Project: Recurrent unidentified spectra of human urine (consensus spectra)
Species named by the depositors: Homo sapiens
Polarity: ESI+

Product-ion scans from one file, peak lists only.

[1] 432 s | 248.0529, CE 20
248.0530 100
225.0079 23
226.0015 14
225.0335 11
206.9972 11
208.9768 10
201.0069 9
103.0571 8
226.9875 7
182.9963 7
188.0705 7
129.0654 6
91.0538 6
191.9741 5

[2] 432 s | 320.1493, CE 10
320.1493 100
182.1175 2
277.0272 1

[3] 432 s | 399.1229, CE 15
211.0559 100

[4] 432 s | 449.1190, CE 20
374.0869 100
299.0548 36
375.0902 13
151.0751 8
81.0331 4
300.0584 4
151.0385 3
300.0386 2
273.1233 1
282.0281 1
152.0781 1
153.0904 1
127.0386 1

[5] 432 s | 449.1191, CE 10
374.0868 100
375.0903 12
449.1197 4
151.0749 2

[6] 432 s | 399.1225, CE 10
211.0559 100

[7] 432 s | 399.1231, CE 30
211.0560 100

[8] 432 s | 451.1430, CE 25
275.1107 100
451.1431 20

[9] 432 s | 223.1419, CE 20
223.1420 100
166.0865 1
120.0810 1
73.0286 1
134.9840 1
177.1024 1
89.0599 1
149.0234 1
194.9955 1
133.9862 1

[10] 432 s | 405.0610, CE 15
405.0608 100
335.0919 17
361.0712 12
240.0181 11
258.0289 6
317.0815 5
222.0081 2
348.0392 2
387.0502 1
229.1073 1
196.0289 1
363.9234 1
229.0964 1
325.0313 1

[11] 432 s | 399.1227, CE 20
211.0559 100

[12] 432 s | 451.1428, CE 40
275.1105 100
217.1050 5

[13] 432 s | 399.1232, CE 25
211.0560 100

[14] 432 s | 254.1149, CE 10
254.1149 100
253.9860 1
254.0114 1

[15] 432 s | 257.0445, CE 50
56.9649 100
171.0328 90
189.0435 36
153.0223 29
169.0171 25
141.9823 15
111.9566 14
84.0445 13
187.0273 12
129.9825 12
93.9460 10
151.0066 8
146.9965 7
116.9661 6

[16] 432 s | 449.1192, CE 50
299.0548 100
300.0582 11
81.0332 9
200.0466 8
256.0362 7
151.0387 7
243.0650 6
228.0415 6
261.0753 6
271.0597 4
215.0701 4
155.0489 4
184.0517 2
256.0497 2

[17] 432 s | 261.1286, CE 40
261.1288 100
156.9933 1
61.0400 1

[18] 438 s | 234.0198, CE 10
211.0038 100
234.0210 100
229.0144 10
164.9983 7
204.0093 6
206.0240 5
192.0288 3
211.0472 3
192.9920 3
183.0082 2
176.9981 2
225.0195 2
193.0367 2
104.9621 2

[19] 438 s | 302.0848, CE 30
126.0541 100
84.0443 4
114.0656 2
85.0284 1

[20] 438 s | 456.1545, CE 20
277.0962 100
456.1546 24
371.0541 23
327.0642 19
270.0427 5
397.0711 4
328.0624 3
221.0222 3
325.0484 2
295.1068 2
415.0813 1
233.0700 1

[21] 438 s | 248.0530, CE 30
225.0334 100
226.9873 96
103.0568 95
201.0067 71
91.0533 56
199.9764 50
225.0075 48
56.9638 45
84.9588 37
151.0383 36
209.9846 36
84.0435 34
55.9334 32
226.0011 32

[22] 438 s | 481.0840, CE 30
260.0035 100
319.0559 53
363.0458 45
276.0463 35
345.0352 31
118.0654 29
364.0296 23
105.0337 23
234.0242 18
216.0136 17
421.0511 15
377.0618 12
162.0552 9
278.0142 8

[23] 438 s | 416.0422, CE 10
328.0627 100
416.0428 32
372.0547 19
398.0750 1

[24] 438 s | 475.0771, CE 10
415.0443 100
354.1189 66
371.0541 57
416.0415 18
433.0539 15
386.0788 7
475.0772 6
448.9915 6
432.0547 3
467.0018 3
252.0286 2
414.0470 2
327.0649 2
296.0675 2

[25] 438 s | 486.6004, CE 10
180.0659 100
105.0338 14
181.0696 6
162.0553 4
397.0721 3
446.5254 3
402.0729 3
241.2645 2
304.8663 2
461.9766 2
56.9620 2
439.8173 2
74.9267 2
383.9356 1

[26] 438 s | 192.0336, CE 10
192.0336 100
174.0235 3
56.9654 1
164.9961 1
182.0114 1
74.9762 1

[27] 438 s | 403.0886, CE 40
105.0337 100
295.1025 31
234.0243 18
300.0814 9
319.0560 9
201.9981 8
216.0137 6
282.0708 6
224.0297 6
198.0508 5
339.0924 4
95.0494 4
134.0603 4
118.0654 3

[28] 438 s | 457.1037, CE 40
236.0233 100
210.0440 91
192.0334 62
254.0338 60
211.0037 35
327.1019 14
218.0127 13
118.0654 11
328.0621 9
228.0546 9
271.0424 8
105.0337 8
210.0065 7
224.0296 3

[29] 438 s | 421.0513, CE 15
261.0054 100
364.0483 75
260.0034 72
404.0430 71
346.0372 53
365.0318 46
378.0653 23
246.1127 23
352.0838 12
279.0155 9
320.0581 9
278.0139 8
363.0450 7
360.0537 6

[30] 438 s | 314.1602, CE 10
314.1601 100
255.0866 2
308.9004 1
253.9966 1

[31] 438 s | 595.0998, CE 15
328.0617 100
416.0414 96
372.0526 25
371.0538 5
415.0450 2
178.2264 2
202.0474 2
70.0652 2
162.0549 2
434.0541 2
346.0716 1
384.0847 1
242.1135 1
385.0876 1

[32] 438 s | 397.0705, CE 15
397.0706 100
236.0230 20
327.1016 15
254.0336 11
353.0808 11
218.0126 3
309.0914 2
371.0917 1
340.0499 1
210.0438 1
105.0337 1
180.0655 1
192.0332 1
358.0600 1

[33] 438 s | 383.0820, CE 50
295.1022 100
196.0549 22
118.0651 6
200.0498 5
105.0335 3
296.1057 3
195.0709 2
178.0443 2
214.0651 1
119.0684 1

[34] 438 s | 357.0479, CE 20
253.0261 100
309.1813 28
228.0309 20
339.1918 8
105.0337 4
210.1130 4
210.0202 4
258.0270 3
240.0163 2
297.0167 2
271.0365 2
181.0972 2
182.1180 2
331.0954 2

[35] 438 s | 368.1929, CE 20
114.0660 100
255.1338 18
192.0650 15
209.1282 7
237.1234 7
192.1014 5
193.0835 4
167.1175 4
193.0482 3
265.0634 2
240.0179 2
236.0775 2
191.0677 2
193.0967 2

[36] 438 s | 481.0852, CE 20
421.0519 100
260.0038 26
363.0457 20
276.0468 16
403.0407 13
364.0302 7
320.0360 7
162.0553 6
105.0337 6
302.0249 5
419.0898 5
278.0141 5
357.9990 4
345.0355 3

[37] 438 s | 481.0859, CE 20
421.0521 100
260.0039 30
403.0416 18
276.0463 12
364.0302 10
363.0464 10
302.0251 9
105.0338 5
440.5382 5
345.0350 5
358.0004 5
180.0656 4
377.0619 4
207.2343 4

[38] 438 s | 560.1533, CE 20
381.0933 100
311.1248 19
399.1030 15
329.1350 8
162.0547 7
337.1029 7
355.1145 6
105.0334 4
300.3558 2
530.8438 2
557.8066 2
374.3888 2
350.0195 2
388.0149 2

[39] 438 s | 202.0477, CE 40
132.9697 100
116.9665 57
150.9800 40
55.9346 16
57.9350 14
178.9877 13
90.9479 13
72.9373 11
86.0966 10
80.9452 7
56.9649 7
87.0999 5
89.9638 4
134.9852 4

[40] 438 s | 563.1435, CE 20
354.0746 100
384.0848 84
372.0853 52
340.0954 40
336.0641 19
322.0855 11
402.0960 9
202.0478 8
458.0998 7
383.0852 6
533.1330 6
465.0434 5
414.1105 5
563.1436 4

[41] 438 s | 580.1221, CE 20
419.0765 100
401.0640 93
442.0911 6
258.0263 5
258.0105 4
375.0855 3
331.0947 3
178.2280 2
463.1010 2
418.0858 2
417.0850 2
202.0476 2
404.1379 2
276.0189 1

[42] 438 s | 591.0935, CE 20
340.0512 100
412.0359 83
328.0511 47
310.0405 46
368.0456 17
324.0567 10
381.0943 8
178.2281 4
311.1249 3
289.0322 3
364.9665 3
65.0169 3
301.0317 3
248.0924 3

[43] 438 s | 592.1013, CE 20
325.0641 100
413.0433 56
471.9992 23
341.0545 14
369.0523 14
490.0116 11
430.9750 10
340.0511 10
412.0352 7
328.0518 7
329.0539 7
395.0348 5
311.0433 5
414.5019 5

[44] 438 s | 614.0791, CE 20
614.0770 100
391.0306 10
435.0237 6
390.0275 6
453.0278 5
202.0475 3
471.0353 3
434.5166 3
436.0300 3
162.0555 3
434.0226 2
227.8216 2
388.4031 2
541.4679 2

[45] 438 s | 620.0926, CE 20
620.0938 100
419.0526 60
459.0473 14
224.0299 10
202.0477 6
487.3740 4
333.8846 4
437.0638 4
469.9084 4
487.9404 4
124.9216 4
65.0208 4
368.8858 3
291.2184 3

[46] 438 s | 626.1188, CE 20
328.0625 100
372.0550 13
416.0425 13
371.0544 5
425.0709 4
447.0529 4
403.0694 3
327.0649 3
383.1935 2
286.1407 2
224.0299 2
346.0733 1
521.5213 1

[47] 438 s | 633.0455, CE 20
633.0474 100
471.9994 33
490.0099 20
454.0920 14
543.0190 8
543.5203 7
453.9928 5
589.0590 5
202.0473 4
293.0437 4
544.0178 3
457.1002 3
397.0700 3
114.0662 2

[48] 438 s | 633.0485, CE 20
633.0485 100
543.0192 17
543.5196 15
544.0195 8
471.9992 8
462.9966 3
490.0110 3
202.0477 3
589.0585 2
457.1012 2
552.5246 2
453.9942 1
198.8510 1
536.2564 1

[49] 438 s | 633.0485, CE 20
633.0481 100
472.0004 40
454.0922 13
490.0112 10
543.5214 9
543.0191 9
453.9947 7
589.0577 7
178.2255 7
544.0201 5
202.0475 4
397.0730 3
293.0435 3
452.9930 3

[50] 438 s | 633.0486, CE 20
633.0483 100
472.0003 42
543.5208 9
490.0102 8
543.0217 8
589.0573 7
453.9939 6
521.0236 4
462.9987 4
544.0196 4
202.0479 4
471.0019 3
454.9968 3
521.5250 3

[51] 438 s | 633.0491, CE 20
633.0485 100
472.0004 38
543.0179 10
490.0110 9
543.5173 8
589.0600 7
202.0475 6
453.9958 5
544.0193 4
224.9325 3
552.0286 2
462.9982 2
282.0079 2
490.7073 2

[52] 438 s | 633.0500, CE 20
633.0483 100
471.9999 37
490.0098 9
543.5201 8
543.0193 7
589.0579 5
544.0178 5
454.0954 5
453.9949 4
462.9929 3
452.9917 3
202.0474 3
471.0057 3
533.7609 2

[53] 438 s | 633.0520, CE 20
633.0483 100
472.0003 42
490.0099 11
543.0190 9
589.0601 7
543.5195 7
453.9958 5
202.0474 5
544.0189 4
471.0023 3
258.1096 3
369.2881 3
204.0861 3
477.7115 3

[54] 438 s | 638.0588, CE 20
477.0099 100
459.0087 55
638.0573 40
495.0204 32
459.9990 9
202.0476 8
548.5091 7
451.0297 4
224.0298 4
303.9570 4
65.0968 4
468.5140 4
105.0337 4
438.0832 4

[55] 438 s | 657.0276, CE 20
495.9799 100
451.9901 46
470.0023 18
657.0247 15
274.0923 13
202.0474 11
494.9819 10
204.0864 8
433.9732 8
421.9808 7
513.9902 5
477.9705 5
613.0408 5
292.1035 5

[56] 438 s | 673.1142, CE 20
432.0546 100
494.0544 20
450.0656 19
476.0444 11
202.0477 9
247.1450 4
529.6141 4
249.0095 3
150.8416 3
641.1682 3
179.0952 3
476.4601 3
618.3003 3
628.8851 3

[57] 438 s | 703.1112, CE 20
344.9951 100
524.0529 55
363.0056 49
397.0712 28
444.0973 26
202.0474 10
415.0818 7
398.0746 7
426.0871 7
224.0293 6
541.9665 5
617.1628 4
523.9549 4
274.0917 4

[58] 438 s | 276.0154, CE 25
190.0038 100
171.9932 76
118.0655 15
209.0091 7
199.9989 6
205.0076 6
184.0051 6
212.0078 5
234.0243 4
197.1158 4
252.9801 4
105.0338 4
111.9566 4
233.9938 3

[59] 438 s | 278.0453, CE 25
254.0341 100
210.0442 71
228.0548 45
236.0235 12
272.0447 9
105.0338 8
192.0336 6
252.0660 5
278.0457 4
253.0502 4
56.9650 3
229.0150 3
128.0710 3
211.0042 3

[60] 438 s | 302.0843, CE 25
126.0541 100
114.0656 5
84.0443 2
141.0898 2
95.0853 1

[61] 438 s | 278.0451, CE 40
210.0440 100
192.0335 85
56.9650 19
236.0232 8
228.0546 8
105.0337 6
165.0225 6
162.0229 6
174.0229 6
180.0334 5
181.0175 5
254.0338 4
183.0331 4
116.9974 3

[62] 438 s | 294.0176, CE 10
250.0276 100
208.0058 22
225.0324 11
294.0174 11
253.0267 10
233.0011 5
226.0165 4
251.0117 4
237.0268 3
255.0373 2
271.0291 2
266.0504 2
268.0380 2
228.0306 1

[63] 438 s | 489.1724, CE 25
61.0399 100
235.0970 58
177.0547 10
208.0427 8
221.1288 5
222.1321 5
313.0865 4
313.1177 4
175.0749 4
195.0655 4
105.0336 3
295.0750 3
418.9976 3
429.0968 3

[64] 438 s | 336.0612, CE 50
84.9595 100
56.9645 36
171.0326 29
102.9700 25
285.0505 22
210.0183 15
189.0431 11
215.0226 11
200.0342 10
153.0220 10
197.0120 9
228.0289 9
270.0274 9
83.0600 8

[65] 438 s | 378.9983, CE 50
222.9916 100
204.9810 84
132.0429 48
177.9939 25
275.9946 24
193.9889 20
176.9860 20
263.9948 20
192.9810 14
144.9569 13
210.9916 12
194.9967 12
206.9966 10
167.0016 10

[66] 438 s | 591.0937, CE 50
118.0647 100
208.0052 89
179.0024 78
282.0447 54
219.0212 52
253.0179 48
194.9974 43
206.9974 39
267.0338 38
271.0287 36
341.0580 36
205.9895 35
327.0424 34
105.0331 23

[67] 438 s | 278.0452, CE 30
210.0441 100
192.0335 74
236.0234 52
254.0340 29
228.0546 9
218.0127 7
105.0337 6
116.9974 3
174.0229 3
211.0040 3
135.0079 2
164.9986 2
128.0709 2
56.9650 2

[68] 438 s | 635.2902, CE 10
635.2891 100
265.0966 3
203.7903 3
371.6507 3
414.7284 3
528.4831 2
450.1744 2
273.2856 2

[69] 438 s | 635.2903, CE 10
635.2893 100
469.8289 6
366.6881 5
324.3643 5
479.0841 5
202.0475 5
549.2216 4
621.5856 4
345.9892 4
505.6700 4
627.4232 4
510.1373 4
182.9539 3
203.8172 3

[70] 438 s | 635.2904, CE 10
635.2886 100
178.2260 11
450.1710 4
184.1001 4
572.6042 4
483.4994 4
324.2647 4
500.2649 4
117.9479 4
59.0701 3
365.2658 3
279.2947 3
489.0422 3
555.8575 3

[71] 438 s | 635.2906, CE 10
635.2895 100
202.0476 11
249.0424 7
61.0354 7
341.6604 7
521.5208 7
507.6722 6
56.0448 6
285.3260 6

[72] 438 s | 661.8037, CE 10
661.8030 100
381.6537 4
58.0787 3
565.8174 2

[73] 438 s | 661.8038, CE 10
661.8032 100
482.1340 6
486.0731 3
483.1277 3
579.2226 3
322.2742 3
640.9435 2
172.9396 2
307.0349 2
320.7837 2
90.9269 2
529.8304 2
63.9093 2
129.9171 2

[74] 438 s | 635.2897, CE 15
635.2896 100
286.1398 16
383.1925 13
257.8457 8
492.7246 7
118.0883 6
465.6920 6
162.1234 5
60.0375 4
385.2452 3

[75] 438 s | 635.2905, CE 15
635.2889 100
286.1400 13
383.1925 12
116.0708 9
571.5497 6
320.0004 6
541.2579 6
349.0340 6
182.8831 5
521.3439 5
365.1907 5
343.2538 5
498.0463 5
300.7684 5

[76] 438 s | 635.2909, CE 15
635.2900 100
286.1405 14
383.1944 8
440.2137 7
95.8644 5
86.9780 5
197.2487 5
548.0546 5
166.1191 5
327.7077 5
577.7584 5
499.5765 5
450.1741 5
578.4104 5

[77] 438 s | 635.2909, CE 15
635.2899 100
450.1725 16
286.1401 14
383.1934 12
202.0477 8
116.0708 7
440.2148 5
265.0979 4
224.0293 4
548.2231 4
378.7976 4
431.7032 4
302.9564 4
151.0083 4

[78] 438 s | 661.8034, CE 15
661.8033 100
486.0713 23
353.0189 15
426.0507 13
187.1078 9
469.0285 9
529.0522 8
395.0285 7
454.2299 7
371.0294 7
348.0398 5
391.0183 5
624.2982 4
357.1778 4

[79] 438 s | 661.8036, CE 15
661.8033 100
187.1080 9
486.0701 5
357.1763 4
454.2307 4
353.0196 3
466.0256 3
468.0099 3
63.0711 3
50.8984 3
641.0869 3
435.5292 3
483.1303 3
284.3250 3

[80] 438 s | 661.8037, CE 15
661.8032 100
187.1076 6
454.2310 6
303.9643 5
529.0436 5
298.1418 5
357.1769 5
562.0651 5
361.7537 4
605.6502 4
182.1270 4
185.9829 4
59.0422 4
394.3565 4

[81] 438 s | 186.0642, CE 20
120.0448 100
101.0172 84
94.0417 63
100.9674 21
142.0437 13
164.0371 12
85.0287 11
126.0138 9
139.0328 8
156.0594 8
121.0481 7
118.9780 7
86.0321 7
147.0227 6

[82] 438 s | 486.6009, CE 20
180.0659 100
105.0339 50
162.0554 6
424.9753 5
325.9561 4
181.0693 4
106.0371 4
314.0544 4
114.1212 4
397.0041 4
212.8761 4
400.8011 4
285.3046 3
224.9013 3

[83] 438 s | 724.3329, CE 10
388.1458 100
724.3325 93
202.0823 23
389.1489 10
202.0472 8
360.1517 6
442.2303 6
421.0515 5
259.1036 5
174.0870 4
594.8223 4
178.2137 4
547.9579 4
443.4175 4

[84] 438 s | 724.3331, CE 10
388.1462 100
724.3326 95
202.0822 32
389.1495 13
174.0870 9
202.0474 8
442.2281 7
360.1523 5
371.1212 4
388.1169 4
274.1031 4
322.9540 3
574.5162 3
196.0292 3

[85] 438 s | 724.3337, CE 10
724.3329 100
388.1463 90
202.0824 25
389.1493 11
202.0474 10
442.2285 4
699.6533 4
699.3260 4
174.0865 4
370.1371 3
388.1166 3
371.1191 3
278.1519 3
557.3546 3

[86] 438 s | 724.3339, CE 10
388.1464 100
724.3329 92
202.0822 33
389.1491 11
174.0874 10
442.2299 8
202.0478 6
699.6537 4
360.1518 4
371.1187 4
699.3185 4
272.1610 4
259.1038 4
718.3306 3

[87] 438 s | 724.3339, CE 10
388.1464 100
724.3327 80
202.0824 23
389.1498 11
174.0875 8
718.6600 7
442.2294 6
202.0474 5
388.1170 4
259.1043 4
360.1515 3
371.1190 3
716.6903 3
634.5596 2

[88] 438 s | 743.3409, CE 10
743.3416 100
445.1681 48
202.0477 16
442.2282 11
428.1413 11
654.5305 10
443.0309 10
172.0718 9
259.1038 8
427.1582 8
446.1712 5
201.9201 5
522.8127 5
474.9595 5

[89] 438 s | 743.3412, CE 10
743.3420 100
445.1671 61
428.1416 15
446.1728 15
172.0713 15
427.1566 15
202.0478 15
443.0335 13
654.0287 12
737.3409 11
442.2300 11
647.7604 9
55.9015 8
485.5827 8

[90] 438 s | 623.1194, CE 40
118.0653 100
325.0634 87
208.0057 67
343.0740 29
268.0422 28
105.0336 18
418.0819 12
400.0705 8
226.0159 7
436.0518 4
189.9950 4
453.0296 4
127.0404 3
150.9840 3

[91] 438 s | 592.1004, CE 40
325.0630 100
208.0054 74
118.0651 64
268.0417 34
343.0736 34
105.0336 16
226.0157 7
311.0427 7
283.0481 7
323.0480 7
341.0579 6
310.0391 5
219.0215 5
282.0444 5
